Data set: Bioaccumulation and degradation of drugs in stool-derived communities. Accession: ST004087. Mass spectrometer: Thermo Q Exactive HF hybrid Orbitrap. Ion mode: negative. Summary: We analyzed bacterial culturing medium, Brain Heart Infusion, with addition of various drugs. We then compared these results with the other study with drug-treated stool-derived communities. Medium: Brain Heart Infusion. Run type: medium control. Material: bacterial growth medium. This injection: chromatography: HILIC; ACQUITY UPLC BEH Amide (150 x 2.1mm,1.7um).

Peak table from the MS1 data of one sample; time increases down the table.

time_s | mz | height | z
23 | 208.062 | 3.5e5 | -
23 | 154.040 | 3.1e5 | -
23 | 108.045 | 2.2e5 | -
23 | 179.035 | 1.9e5 | -
23 | 66.009 | 1.4e6 | -
23 | 140.025 | 1.2e6 | -
23 | 274.987 | 1.2e6 | -
23 | 144.056 | 1.1e6 | -
23 | 239.129 | 7.5e5 | -
23 | 254.013 | 7.5e5 | -
23 | 319.050 | 7.3e5 | -
23 | 181.051 | 7.0e5 | -
23 | 157.051 | 6.8e5 | -
23 | 171.067 | 6.6e5 | -
23 | 201.022 | 5.3e5 | -
23 | 156.056 | 4.0e5 | -
23 | 356.117 | 2.9e5 | -
23 | 254.997 | 2.2e5 | -
23 | 196.062 | 2.2e5 | -
23 | 223.020 | 1.8e5 | -
24 | 176.986 | 1.5e6 | -
24 | 263.023 | 1.1e6 | -
24 | 121.040 | 1.0e6 | -
24 | 168.989 | 1.0e6 | -
24 | 192.963 | 7.8e5 | -
24 | 243.033 | 6.7e5 | -
24 | 212.002 | 6.1e5 | -
24 | 460.931 | 5.0e5 | -
24 | 213.042 | 5.0e5 | -
24 | 228.981 | 4.6e5 | -
24 | 183.030 | 4.5e5 | -
24 | 167.036 | 4.5e5 | -
24 | 227.002 | 3.9e5 | -
24 | 218.013 | 3.7e5 | -
24 | 293.179 | 3.3e5 | -
24 | 241.017 | 3.1e5 | -
24 | 446.915 | 2.6e5 | -
24 | 226.995 | 2.4e5 | -
24 | 228.070 | 2.3e5 | -
24 | 113.007 | 2.2e5 | -
24 | 128.996 | 2.1e5 | -
24 | 318.922 | 1.3e6 | -
24 | 215.997 | 1.1e6 | -
24 | 373.061 | 1.1e6 | -
24 | 393.051 | 9.9e5 | -
24 | 265.058 | 7.8e5 | -
24 | 387.077 | 7.8e5 | -
24 | 143.036 | 6.8e5 | -
24 | 102.009 | 6.3e5 | -
24 | 108.019 | 6.1e5 | -
24 | 160.051 | 5.7e5 | -
24 | 120.056 | 5.5e5 | -
24 | 132.056 | 5.3e5 | -
24 | 82.029 | 5.1e5 | -
24 | 224.057 | 4.4e5 | -
24 | 213.078 | 4.1e5 | -
24 | 94.029 | 3.6e5 | -
24 | 291.008 | 3.0e5 | -
24 | 359.925 | 3.0e5 | -
24 | 145.051 | 2.9e5 | -
24 | 176.997 | 2.9e5 | -
24 | 150.067 | 2.5e5 | -
24 | 133.040 | 2.5e5 | -
24 | 271.021 | 1.9e5 | -
24 | 323.014 | 1.8e5 | -
24 | 104.937 | 1.6e5 | -
24 | 176.046 | 1.4e5 | -
25 | 199.062 | 1.4e6 | -
25 | 172.051 | 1.3e6 | -
25 | 216.883 | 1.1e6 | -
25 | 148.051 | 9.8e5 | -
25 | 132.020 | 7.8e5 | -
25 | 120.020 | 7.6e5 | -
25 | 131.036 | 7.6e5 | -
25 | 231.033 | 7.4e5 | -
25 | 123.056 | 7.3e5 | -
25 | 301.835 | 6.1e5 | -
25 | 119.024 | 4.4e5 | -
25 | 117.020 | 3.9e5 | -
25 | 258.045 | 3.4e5 | -
25 | 141.029 | 2.8e5 | -
25 | 65.998 | 2.7e5 | -
25 | 369.029 | 2.5e5 | -
25 | 194.988 | 2.3e5 | -
25 | 158.035 | 2.2e5 | -
25 | 162.067 | 1.9e5 | -
25 | 161.046 | 8.7e5 | -
25 | 246.008 | 7.1e5 | -
25 | 253.145 | 6.9e5 | -
25 | 80.024 | 6.3e5 | -
25 | 377.001 | 4.6e5 | -
25 | 69.008 | 4.6e5 | -
25 | 162.982 | 4.1e5 | -
25 | 137.048 | 3.4e5 | -
25 | 250.969 | 3.1e5 | -
25 | 367.013 | 2.7e5 | -
25 | 143.024 | 2.7e5 | -
25 | 199.134 | 2.3e5 | -
25 | 217.017 | 1.3e6 | -
25 | 348.932 | 1.2e6 | -
25 | 144.045 | 1.0e6 | -
25 | 190.965 | 9.0e5 | -
25 | 169.086 | 8.2e5 | -
25 | 124.039 | 7.6e5 | -
25 | 205.993 | 7.0e5 | -
25 | 183.848 | 5.9e5 | -
25 | 123.044 | 5.0e5 | -
25 | 305.034 | 4.8e5 | -
25 | 339.018 | 4.3e5 | -
25 | 185.845 | 4.1e5 | -
25 | 338.071 | 2.7e5 | -
25 | 217.029 | 1.6e5 | -
26 | 289.003 | 1.2e6 | 1
26 | 135.044 | 9.2e5 | -
26 | 331.049 | 8.2e5 | -
26 | 271.228 | 7.0e5 | -
26 | 210.867 | 6.1e5 | -
26 | 343.050 | 4.0e5 | -
26 | 168.041 | 3.7e5 | -
26 | 149.035 | 3.2e5 | -
26 | 301.039 | 2.9e5 | -
26 | 142.050 | 2.4e5 | -
26 | 297.044 | 1.6e5 | -
26 | 245.049 | 9.4e5 | -
26 | 222.992 | 9.4e5 | -
26 | 260.023 | 9.3e5 | -
26 | 341.034 | 6.2e5 | -
26 | 259.028 | 5.5e5 | -
26 | 243.197 | 4.0e5 | -
26 | 313.039 | 3.8e5 | -
26 | 155.873 | 3.4e5 | -
26 | 171.102 | 3.2e5 | -
26 | 285.207 | 2.4e5 | -
26 | 284.024 | 2.4e5 | -
26 | 209.004 | 2.2e5 | -
26 | 97.040 | 2.2e5 | -
26 | 313.239 | 2.1e5 | -
26 | 239.997 | 1.9e5 | -
26 | 240.911 | 1.5e5 | -
26 | 256.029 | 1.4e5 | -
26 | 189.931 | 1.2e5 | -
27 | 219.066 | 1.4e6 | -
27 | 291.018 | 1.0e6 | -
27 | 299.023 | 6.1e5 | 1
27 | 211.097 | 5.9e5 | -
27 | 242.013 | 5.7e5 | -
27 | 244.028 | 5.4e5 | -
27 | 162.902 | 5.0e5 | -
27 | 235.028 | 4.6e5 | -
27 | 185.045 | 4.3e5 | -
27 | 123.019 | 4.0e5 | -
27 | 182.047 | 3.4e5 | -
27 | 267.160 | 3.3e5 | -
27 | 313.003 | 3.1e5 | -
27 | 327.018 | 2.9e5 | -
27 | 255.051 | 2.6e5 | -
27 | 163.039 | 1.7e5 | -
27 | 229.181 | 1.3e5 | -
27 | 184.007 | 1.2e5 | -
27 | 257.013 | 1.3e6 | -
27 | 285.008 | 1.2e6 | 1
27 | 120.056 | 6.5e5 | -
27 | 195.102 | 5.6e5 | -
27 | 208.958 | 5.5e5 | -
27 | 111.019 | 5.2e5 | -
27 | 215.165 | 5.1e5 | -
27 | 355.050 | 4.5e5 | -
27 | 199.097 | 4.2e5 | -
27 | 353.034 | 3.8e5 | -
27 | 325.050 | 3.1e5 | -
27 | 311.023 | 2.7e5 | -
27 | 366.102 | 2.4e5 | -
27 | 160.841 | 2.2e5 | -
27 | 286.039 | 2.2e5 | -
27 | 315.055 | 1.6e5 | -
27 | 333.029 | 1.5e5 | -
27 | 87.924 | 1.4e5 | -
27 | 224.998 | 1.2e5 | -
27 | 180.066 | 1.2e5 | -
28 | 339.200 | 1.4e6 | 1
28 | 275.023 | 1.4e6 | -
28 | 203.013 | 1.2e6 | -
28 | 239.129 | 1.2e6 | -
28 | 108.020 | 1.0e6 | -
28 | 168.030 | 9.5e5 | -
28 | 140.035 | 8.5e5 | -
28 | 303.018 | 8.0e5 | -
28 | 218.013 | 8.0e5 | -
28 | 151.076 | 6.9e5 | -
28 | 262.987 | 5.9e5 | -
28 | 315.018 | 5.6e5 | -
28 | 143.016 | 5.2e5 | -
28 | 152.071 | 4.2e5 | -
28 | 84.008 | 3.9e5 | -
28 | 126.055 | 3.2e5 | -
28 | 239.013 | 3.1e5 | -
28 | 277.039 | 2.9e5 | -
28 | 137.035 | 2.8e5 | -
28 | 331.013 | 2.1e5 | -
28 | 201.149 | 2.1e5 | -
28 | 162.839 | 1.9e5 | -
28 | 359.044 | 1.8e5 | -
28 | 277.108 | 9.7e4 | -
28 | 216.033 | 1.4e6 | -
28 | 185.082 | 1.1e6 | -
28 | 94.029 | 1.1e6 | -
28 | 187.133 | 1.0e6 | -
28 | 287.927 | 6.2e5 | -
28 | 115.920 | 6.0e5 | -
28 | 328.050 | 5.7e5 | -
28 | 398.128 | 5.2e5 | -
28 | 222.008 | 4.8e5 | -
28 | 235.061 | 4.8e5 | -
28 | 258.008 | 3.6e5 | -
28 | 205.050 | 3.3e5 | -
28 | 239.092 | 2.5e5 | -
28 | 224.803 | 2.5e5 | -
28 | 257.139 | 2.2e5 | -
28 | 245.140 | 1.9e5 | -
28 | 305.023 | 1.6e5 | -
28 | 303.055 | 1.4e5 | -
28 | 269.140 | 1.2e5 | -
28 | 153.055 | 1.2e6 | -
28 | 267.959 | 8.7e5 | -
28 | 231.124 | 8.6e5 | -
28 | 327.109 | 7.7e5 | -
28 | 316.739 | 7.5e5 | -
28 | 301.002 | 5.3e5 | -
28 | 264.985 | 4.7e5 | -
28 | 112.040 | 2.9e5 | -
28 | 257.176 | 2.7e5 | -
28 | 92.995 | 2.4e5 | -
28 | 103.039 | 1.7e5 | -
28 | 162.030 | 1.7e5 | -
29 | 243.160 | 1.3e6 | -
29 | 319.917 | 1.0e6 | -
29 | 319.013 | 8.5e5 | -
29 | 123.008 | 3.3e5 | -
29 | 284.938 | 1.2e6 | -
29 | 274.039 | 9.7e5 | -
29 | 159.102 | 9.5e5 | -
29 | 381.991 | 8.3e5 | -
29 | 179.071 | 4.5e5 | -
29 | 173.342 | 4.1e5 | -
29 | 297.007 | 2.9e5 | -
30 | 123.044 | 4.3e5 | -
30 | 75.008 | 3.3e5 | -
30 | 124.016 | 2.6e5 | -
30 | 167.071 | 1.2e6 | -
30 | 122.035 | 1.1e6 | -
30 | 189.055 | 8.3e5 | -
30 | 340.964 | 8.3e5 | -
30 | 297.153 | 7.6e5 | -
30 | 96.959 | 5.1e5 | -
30 | 241.010 | 4.8e5 | -
30 | 234.008 | 3.5e5 | -
30 | 145.086 | 1.4e6 | -
30 | 215.129 | 1.4e6 | -
30 | 357.933 | 9.9e5 | -
30 | 408.007 | 9.6e5 | -
30 | 132.044 | 8.3e5 | -
30 | 432.007 | 7.7e5 | -
30 | 79.955 | 6.4e5 | -
31 | 291.055 | 1.1e6 | -
31 | 239.997 | 1.1e6 | -
31 | 416.038 | 1.0e6 | -
31 | 255.160 | 9.0e5 | -
31 | 195.029 | 6.1e5 | -
31 | 270.992 | 4.7e5 | -
31 | 219.057 | 3.3e5 | -
31 | 221.045 | 2.5e5 | -
31 | 232.028 | 1.4e6 | -
31 | 341.034 | 1.2e6 | -
31 | 175.061 | 1.2e6 | -
31 | 462.018 | 1.1e6 | -
31 | 335.044 | 1.1e6 | -
31 | 333.029 | 1.1e6 | -
31 | 333.065 | 1.1e6 | -
31 | 303.018 | 1.0e6 | -
31 | 271.155 | 1.0e6 | -
31 | 222.113 | 1.0e6 | -
31 | 135.044 | 9.6e5 | -
31 | 64.749 | 8.8e5 | -
31 | 207.066 | 8.4e5 | -
31 | 64.747 | 8.1e5 | -
31 | 370.097 | 7.9e5 | -
31 | 157.086 | 7.6e5 | -
31 | 209.045 | 5.5e5 | -
31 | 168.066 | 5.4e5 | -
31 | 143.071 | 5.3e5 | -
31 | 247.082 | 5.3e5 | -
31 | 65.252 | 4.9e5 | -
31 | 65.251 | 4.9e5 | -
31 | 289.003 | 4.3e5 | -
31 | 180.066 | 4.2e5 | -
31 | 176.997 | 4.1e5 | -
31 | 289.039 | 4.1e5 | -
31 | 235.097 | 3.8e5 | -
31 | 159.007 | 3.6e5 | -
31 | 305.024 | 2.0e5 | -
32 | 110.024 | 1.2e6 | -
32 | 277.039 | 1.1e6 | -
32 | 258.008 | 1.1e6 | -
32 | 152.035 | 1.0e6 | -
32 | 363.981 | 1.0e6 | -
32 | 260.024 | 1.0e6 | -
32 | 167.034 | 9.7e5 | -
32 | 268.943 | 8.8e5 | -
32 | 211.097 | 7.9e5 | -
32 | 223.097 | 7.7e5 | -
32 | 139.039 | 7.6e5 | -
32 | 237.077 | 6.9e5 | -
32 | 109.029 | 6.8e5 | -
32 | 123.019 | 6.4e5 | -
32 | 221.082 | 6.0e5 | -
32 | 258.044 | 5.7e5 | -
32 | 141.091 | 5.7e5 | -
32 | 327.018 | 5.4e5 | -
32 | 209.082 | 5.0e5 | -
32 | 284.024 | 4.9e5 | -
32 | 257.140 | 4.8e5 | -
32 | 291.200 | 4.8e5 | -
32 | 451.002 | 4.2e5 | -
32 | 277.002 | 3.7e5 | -
32 | 329.034 | 3.7e5 | -
32 | 65.014 | 3.5e5 | -
32 | 224.093 | 3.5e5 | -
32 | 167.046 | 3.1e5 | -
32 | 301.039 | 3.1e5 | -
32 | 263.093 | 2.9e5 | -
32 | 178.027 | 2.4e5 | -
32 | 194.045 | 2.3e5 | -
32 | 291.009 | 2.2e5 | -
32 | 389.092 | 1.3e6 | -
32 | 210.077 | 1.0e6 | -
32 | 199.061 | 1.0e6 | -
32 | 392.012 | 9.9e5 | -
32 | 215.092 | 9.6e5 | -
32 | 127.076 | 8.9e5 | -
32 | 429.050 | 8.5e5 | -
32 | 269.140 | 8.5e5 | -
32 | 182.045 | 8.4e5 | -
32 | 227.092 | 8.2e5 | -
32 | 178.050 | 7.8e5 | -
32 | 243.992 | 7.8e5 | -
32 | 208.061 | 7.0e5 | -
32 | 241.108 | 6.9e5 | -
32 | 241.144 | 6.8e5 | -
32 | 153.091 | 6.1e5 | -
32 | 229.108 | 5.4e5 | -
32 | 223.061 | 5.4e5 | -
32 | 255.088 | 5.0e5 | -
32 | 255.124 | 5.0e5 | -
32 | 217.144 | 4.7e5 | -
32 | 249.077 | 4.7e5 | -
32 | 253.108 | 4.3e5 | -
32 | 251.093 | 4.1e5 | -
32 | 299.186 | 4.0e5 | -
32 | 231.992 | 3.9e5 | -
32 | 222.077 | 3.8e5 | -
32 | 127.000 | 3.7e5 | -
32 | 253.072 | 3.6e5 | -
32 | 465.017 | 3.5e5 | -
32 | 303.088 | 2.9e5 | -
32 | 383.154 | 1.4e6 | -
32 | 83.024 | 1.2e6 | -
32 | 190.050 | 8.9e5 | -
32 | 234.077 | 6.0e5 | -
32 | 422.023 | 5.6e5 | -
32 | 283.119 | 5.5e5 | -
32 | 272.024 | 4.8e5 | -
32 | 333.098 | 3.9e5 | -
32 | 385.170 | 3.3e5 | -
32 | 281.103 | 2.7e5 | -
32 | 149.060 | 2.1e5 | -
32 | 279.088 | 1.8e5 | -
33 | 99.044 | 1.0e6 | -
33 | 154.050 | 7.9e5 | -
33 | 262.987 | 4.9e5 | -
33 | 124.991 | 4.9e5 | -
33 | 272.928 | 4.5e5 | -
33 | 184.061 | 3.9e5 | -
33 | 325.093 | 1.8e5 | -
33 | 319.192 | 1.2e6 | -
33 | 227.056 | 7.3e5 | -
33 | 164.035 | 7.0e5 | -
33 | 365.197 | 3.6e5 | -
33 | 336.859 | 2.3e5 | -
33 | 153.030 | 1.7e5 | -
34 | 199.028 | 1.2e6 | -
34 | 102.948 | 5.0e5 | -
34 | 160.841 | 4.2e5 | -
34 | 180.054 | 4.2e5 | -
34 | 230.997 | 4.1e5 | -
34 | 187.860 | 2.5e5 | -
34 | 189.858 | 2.0e5 | -
34 | 311.035 | 1.9e5 | -
34 | 124.040 | 1.9e5 | -
34 | 275.039 | 1.1e6 | -
34 | 206.082 | 5.1e5 | -
